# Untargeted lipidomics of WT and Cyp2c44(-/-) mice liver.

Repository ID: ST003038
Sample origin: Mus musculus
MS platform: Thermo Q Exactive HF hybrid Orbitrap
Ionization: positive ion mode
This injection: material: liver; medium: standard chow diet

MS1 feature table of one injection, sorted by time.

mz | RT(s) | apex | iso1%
738.4703 | 391 | 5.5e6 | 47
772.5143 | 391 | 4.6e6 | 52
450.3574 | 391 | 4.5e6 | 28
810.4928 | 391 | 3.6e6 | 44
748.5128 | 391 | 3.5e6 | 49
592.3978 | 391 | 2.9e6 | -
704.4507 | 391 | 2.8e6 | 43
455.3132 | 391 | 2.7e6 | -
465.3186 | 391 | 2.4e6 | -
912.5616 | 391 | 2.1e6 | 56
270.2298 | 391 | 1.9e6 | -
397.1834 | 391 | 1.9e6 | -
524.4667 | 391 | 1.9e6 | -
341.1573 | 391 | 1.7e6 | -
884.5267 | 391 | 1.6e6 | -
295.1154 | 391 | 1.6e6 | -
744.4821 | 391 | 1.6e6 | -
829.5069 | 391 | 1.5e6 | -
479.4091 | 391 | 1.3e6 | -
433.3309 | 391 | 1.3e6 | -
460.3636 | 391 | 1.3e6 | -
934.5310 | 391 | 1.3e6 | -
572.4890 | 391 | 1.2e6 | -
840.5379 | 391 | 1.2e6 | 63
642.3770 | 391 | 1.2e6 | -
399.1992 | 391 | 1.1e6 | -
758.4978 | 391 | 1.1e6 | -
297.1310 | 391 | 1.1e6 | -
383.1679 | 391 | 9.5e5 | -
547.4329 | 391 | 9.4e5 | -
478.3531 | 391 | 9.3e5 | -
395.1677 | 391 | 9.1e5 | -
577.4446 | 391 | 8.9e5 | -
672.4224 | 391 | 6.3e6 | 38
710.4635 | 391 | 3.3e6 | -
503.4069 | 391 | 2.7e6 | -
496.3573 | 391 | 2.7e6 | -
708.4208 | 391 | 2.6e6 | -
298.2742 | 391 | 2.5e6 | -
890.5779 | 391 | 2.4e6 | 49
339.1416 | 391 | 1.9e6 | -
770.4982 | 391 | 1.7e6 | 47
894.5505 | 391 | 1.6e6 | -
834.4895 | 391 | 1.4e6 | -
385.1835 | 391 | 1.3e6 | -
670.4080 | 391 | 1.2e6 | -
311.1102 | 391 | 1.1e6 | -
355.1730 | 391 | 1.0e6 | -
441.2094 | 391 | 9.9e5 | -
722.4355 | 391 | 9.1e5 | -
384.3833 | 391 | 9.1e5 | -
329.1574 | 391 | 9.0e5 | -
876.5376 | 392 | 6.1e6 | 52
560.3688 | 392 | 3.5e6 | -
850.5239 | 392 | 2.8e6 | 56
892.5321 | 392 | 2.2e6 | 54
369.2979 | 392 | 1.6e6 | -
698.4377 | 392 | 1.5e6 | -
822.5295 | 392 | 1.5e6 | -
482.4312 | 392 | 1.5e6 | -
732.4450 | 392 | 1.3e6 | -
422.3262 | 392 | 9.7e5 | -
461.2875 | 393 | 4.1e6 | -
364.3421 | 393 | 1.2e6 | -
844.5712 | 393 | 1.2e6 | -
466.3524 | 393 | 9.2e5 | -
456.3319 | 394 | 7.2e6 | 27
608.3568 | 394 | 5.9e6 | 33
439.3053 | 394 | 4.9e6 | -
728.4874 | 394 | 4.4e6 | 45
508.3758 | 394 | 2.4e6 | 33
654.3768 | 394 | 2.0e6 | -
838.5232 | 394 | 1.6e6 | 58
766.5244 | 394 | 1.3e6 | -
341.3052 | 395 | 5.0e6 | 23
411.3105 | 395 | 4.6e6 | -
554.4784 | 395 | 1.8e6 | -
538.3865 | 396 | 8.4e6 | 31
480.3815 | 396 | 5.6e6 | 28
387.3216 | 396 | 4.6e6 | -
594.3771 | 396 | 3.8e6 | 31
358.3317 | 396 | 3.5e6 | 24
228.1960 | 396 | 3.4e6 | -
370.2952 | 396 | 2.2e6 | -
606.3769 | 396 | 2.2e6 | -
244.1909 | 396 | 1.7e6 | -
754.4667 | 396 | 1.2e6 | 48
738.4722 | 397 | 5.6e6 | 48
622.3731 | 397 | 4.2e6 | 35
632.3937 | 397 | 3.3e6 | 33
484.4356 | 397 | 2.6e6 | 35
823.5923 | 397 | 2.5e6 | -
684.4255 | 397 | 1.8e6 | -
888.5631 | 397 | 1.8e6 | 46
794.5359 | 397 | 1.1e6 | 50
451.4145 | 397 | 1.0e6 | -
467.4098 | 397 | 8.9e5 | -
664.4570 | 398 | 4.6e6 | 36
776.5096 | 398 | 2.5e6 | 47
662.4400 | 398 | 1.8e6 | 43
